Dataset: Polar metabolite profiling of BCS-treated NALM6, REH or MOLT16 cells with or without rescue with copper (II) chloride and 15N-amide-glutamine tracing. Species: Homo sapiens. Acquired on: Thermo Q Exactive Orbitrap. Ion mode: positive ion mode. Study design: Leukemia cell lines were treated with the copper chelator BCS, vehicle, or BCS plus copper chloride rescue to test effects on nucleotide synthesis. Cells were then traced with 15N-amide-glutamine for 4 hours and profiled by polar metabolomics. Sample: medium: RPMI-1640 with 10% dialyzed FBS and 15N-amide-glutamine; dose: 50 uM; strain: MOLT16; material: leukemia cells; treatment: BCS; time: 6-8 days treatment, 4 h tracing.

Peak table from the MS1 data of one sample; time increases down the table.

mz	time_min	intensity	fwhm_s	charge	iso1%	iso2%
149.035	8.17	2.0e5	12	-	-	-
375.082	8.17	2.0e5	7	-	-	-
109.040	8.17	1.9e5	10	-	-	-
810.129	8.17	1.6e5	12	-	-	-
358.041	8.17	1.5e5	19	-	-	-
280.114	8.17	1.5e5	9	-	-	-
194.118	8.17	1.2e5	47	-	-	-
377.085	8.17	1.1e5	7	-	-	-
305.097	8.17	9.9e4	10	-	-	-
128.143	8.17	9.5e4	18	-	-	-
176.093	8.20	4.1e5	75	-	-	-
141.077	8.20	2.3e5	83	-	-	-
384.091	8.20	1.7e5	15	-	-	-
216.050	8.20	1.6e5	26	-	-	-
220.155	8.20	1.5e5	21	-	-	-
353.086	8.20	1.4e5	19	-	-	-
139.062	8.20	1.1e5	44	-	-	-
97.064	8.22	6.8e5	9	-	-	-
234.097	8.22	1.7e5	57	-	-	-
229.119	8.22	1.2e5	25	-	-	-
207.124	8.22	1.1e5	53	-	-	-
80.050	8.22	1.1e5	9	-	-	-
203.103	8.22	1.1e5	16	-	-	-
126.066	8.25	5.4e5	134	-	-	-
187.072	8.25	5.2e5	12	-	-	-
160.061	8.25	4.9e5	12	-	-	-
109.076	8.25	4.8e5	37	-	-	-
235.092	8.25	3.6e5	15	-	-	-
214.071	8.25	3.4e5	16	-	-	-
347.087	8.25	2.1e5	7	-	-	-
204.087	8.25	2.0e5	18	-	-	-
429.999	8.25	1.6e5	77	-	-	-
195.088	8.25	1.6e5	50	-	-	-
88.039	8.25	1.2e5	13	-	-	-
279.118	8.25	9.3e4	16	-	-	-
181.109	8.27	7.7e5	57	-	-	-
140.118	8.27	7.2e5	43	-	-	-
115.087	8.27	6.7e5	43	-	-	-
326.087	8.27	6.0e5	10	-	-	-
144.077	8.27	5.6e5	35	-	-	-
177.114	8.27	4.8e5	60	-	-	-
331.043	8.27	4.3e5	13	-	-	-
218.066	8.27	3.8e5	16	-	-	-
294.081	8.27	3.8e5	56	-	-	-
206.140	8.27	3.6e5	34	-	-	-
293.097	8.27	3.1e5	23	-	-	-
236.076	8.27	3.1e5	25	-	-	-
154.117	8.27	3.0e5	38	-	-	-
173.140	8.27	3.0e5	35	-	-	-
305.001	8.27	2.6e5	13	-	-	-
210.135	8.27	2.6e5	66	-	-	-
125.107	8.27	2.3e5	10	-	-	-
349.090	8.27	2.2e5	12	-	-	-
269.039	8.27	2.2e5	15	-	-	-
233.150	8.27	2.1e5	29	-	-	-
191.129	8.27	2.1e5	32	-	-	-
231.135	8.27	2.1e5	77	-	-	-
208.156	8.27	1.9e5	35	-	-	-
185.140	8.27	1.9e5	47	-	-	-
189.114	8.27	1.8e5	57	-	-	-
325.091	8.27	1.7e5	9	-	-	-
193.145	8.27	1.6e5	35	-	-	-
236.150	8.27	1.4e5	10	-	-	-
224.151	8.27	1.4e5	15	-	-	-
154.061	8.27	1.2e5	75	-	-	-
210.099	8.27	1.1e5	28	-	-	-
303.048	8.30	7.8e5	10	-	-	-
124.123	8.30	3.4e5	38	-	-	-
300.993	8.30	2.9e5	10	-	-	-
180.087	8.30	2.1e5	22	-	-	-
254.069	8.30	1.6e5	13	-	-	-
333.059	8.30	1.5e5	9	-	-	-
472.109	8.30	1.5e5	7	-	-	-
330.047	8.30	1.2e5	9	-	-	-
237.163	8.30	1.2e5	13	-	-	-
130.087	8.30	9.2e4	25	-	-	-
298.093	8.32	7.0e5	10	-	-	-
190.071	8.32	3.0e5	29	-	-	-
115.123	8.32	1.4e5	16	-	-	-
143.093	8.32	1.1e5	15	-	-	-
666.131	8.35	4.9e5	12	-	-	-
209.003	8.35	3.3e5	10	-	-	-
221.113	8.35	1.9e5	18	-	-	-
126.087	8.35	1.6e5	44	-	-	-
143.045	8.35	1.6e5	21	-	-	-
172.108	8.35	1.5e5	56	-	-	-
119.090	8.35	1.4e5	16	-	-	-
169.145	8.37	7.6e5	28	-	-	-
180.125	8.37	6.0e5	78	-	-	-
161.082	8.37	5.7e5	62	-	-	-
171.124	8.37	4.8e5	37	-	-	-
179.129	8.37	4.7e5	46	-	-	-
183.124	8.37	4.7e5	47	-	-	-
196.156	8.37	3.8e5	12	-	-	-
219.135	8.37	3.7e5	52	-	-	-
168.113	8.37	3.4e5	47	-	-	-
117.102	8.37	3.3e5	22	-	-	-
157.109	8.37	2.9e5	52	-	-	-
181.145	8.37	2.9e5	23	-	-	-
185.104	8.37	2.6e5	35	-	-	-
